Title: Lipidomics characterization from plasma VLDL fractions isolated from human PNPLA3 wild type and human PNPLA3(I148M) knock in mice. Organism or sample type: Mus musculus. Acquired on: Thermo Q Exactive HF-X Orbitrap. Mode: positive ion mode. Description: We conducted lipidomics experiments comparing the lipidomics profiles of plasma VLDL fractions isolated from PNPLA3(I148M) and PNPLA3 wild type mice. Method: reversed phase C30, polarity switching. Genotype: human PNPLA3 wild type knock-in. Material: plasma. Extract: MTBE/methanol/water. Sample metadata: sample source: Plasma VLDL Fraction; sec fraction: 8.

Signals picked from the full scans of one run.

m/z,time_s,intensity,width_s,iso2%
769.6088,591,1.2e5,8,-
776.5731,594,1.1e5,194,-
211.1440,594,9.1e4,121,-
307.2488,598,9.5e4,115,-
222.1347,599,1.3e5,259,-
291.2534,599,1.0e5,248,-
353.2294,600,9.2e4,25,-
567.4919,601,1.0e5,57,-
329.1568,601,9.7e4,7,-
204.1238,604,9.2e4,75,-
239.0801,605,9.1e4,10,-
786.6318,608,1.5e5,9,-
356.2852,608,9.4e4,16,-
378.3208,609,1.1e5,42,-
335.2552,611,1.0e5,72,-
674.6198,612,3.5e5,37,-
322.2526,612,2.5e5,7,-
681.5822,612,1.8e5,40,-
432.2380,612,1.1e5,11,-
546.2854,612,9.6e4,34,-
476.3066,614,1.0e5,163,-
328.2844,615,9.5e4,43,-
695.5489,615,9.3e4,28,-
225.1960,615,9.1e4,32,-
215.1754,615,9.1e4,50,-
675.6233,615,1.8e5,34,-
725.6878,615,1.0e5,38,-
834.6148,615,9.1e4,13,-
716.6366,617,1.0e5,35,-
638.6278,618,2.5e5,35,-
271.1762,618,1.0e5,5,-
211.1691,618,9.1e4,55,-
639.5824,619,1.9e5,35,-
321.2037,619,9.5e4,35,-
746.6596,621,1.7e5,48,-
265.1270,622,9.2e4,18,-
307.1879,625,9.2e4,17,-
528.4991,626,9.7e4,43,-
345.0470,627,1.1e5,144,-
204.1342,627,1.1e5,104,-
480.5502,628,1.3e5,4,-
343.2241,628,9.7e4,26,-
218.2114,628,9.2e4,29,-
333.1523,629,9.5e4,57,-
266.1385,631,1.1e5,412,-
219.0857,631,9.5e4,31,-
250.1294,631,9.3e4,10,-
429.3185,633,1.1e5,27,-
270.1558,633,1.0e5,205,-
531.4080,635,2.1e5,10,-
553.3899,635,1.0e5,6,-
216.1594,635,9.5e4,44,-
487.3605,640,1.0e5,34,-
241.1545,641,9.4e4,18,-
263.1865,643,9.6e4,11,-
378.3210,643,9.3e4,60,-
211.0926,645,1.2e5,214,-
700.6365,645,9.8e4,24,-
705.5906,646,3.4e5,36,-
771.6726,646,1.1e5,26,-
353.2296,646,1.0e5,42,-
203.1503,646,1.1e5,299,-
546.2853,646,1.0e5,15,-
271.1878,646,9.3e4,33,-
424.8967,647,1.0e5,34,-
494.4763,648,2.2e5,206,-
874.5565,650,1.2e5,7,-
337.1377,651,9.7e4,35,-
306.0311,652,9.8e4,39,-
323.1455,655,1.1e5,273,-
251.2229,657,1.2e5,68,-
335.2189,658,1.0e5,41,-
409.3715,662,9.1e4,50,-
663.6401,662,1.3e5,39,-
700.2348,663,1.3e5,5,-
924.2700,665,1.8e5,7,-
339.2138,665,1.1e5,242,-
925.2710,666,1.8e5,7,-
487.3607,667,1.2e5,54,-
340.3321,668,9.8e4,66,-
760.6663,669,1.3e5,114,-
211.1440,669,9.2e4,87,-
228.1456,669,1.2e5,268,-
353.1930,669,1.0e5,57,-
671.6088,670,1.2e5,22,-
229.1046,672,1.0e5,116,-
457.2772,674,1.6e5,146,-
207.1492,674,1.0e5,50,-
219.0858,675,1.1e5,45,-
235.1914,675,9.7e4,81,-
689.5243,675,9.3e4,17,-
245.1362,677,9.1e4,27,-
333.1525,679,9.1e4,13,-
287.1465,681,1.2e5,275,-
263.1865,681,1.1e5,47,-
248.1240,682,1.4e5,174,-
337.1378,682,1.1e5,60,-
287.1826,682,1.0e5,88,-
218.1080,682,9.3e4,11,-
242.1610,682,9.2e4,65,-
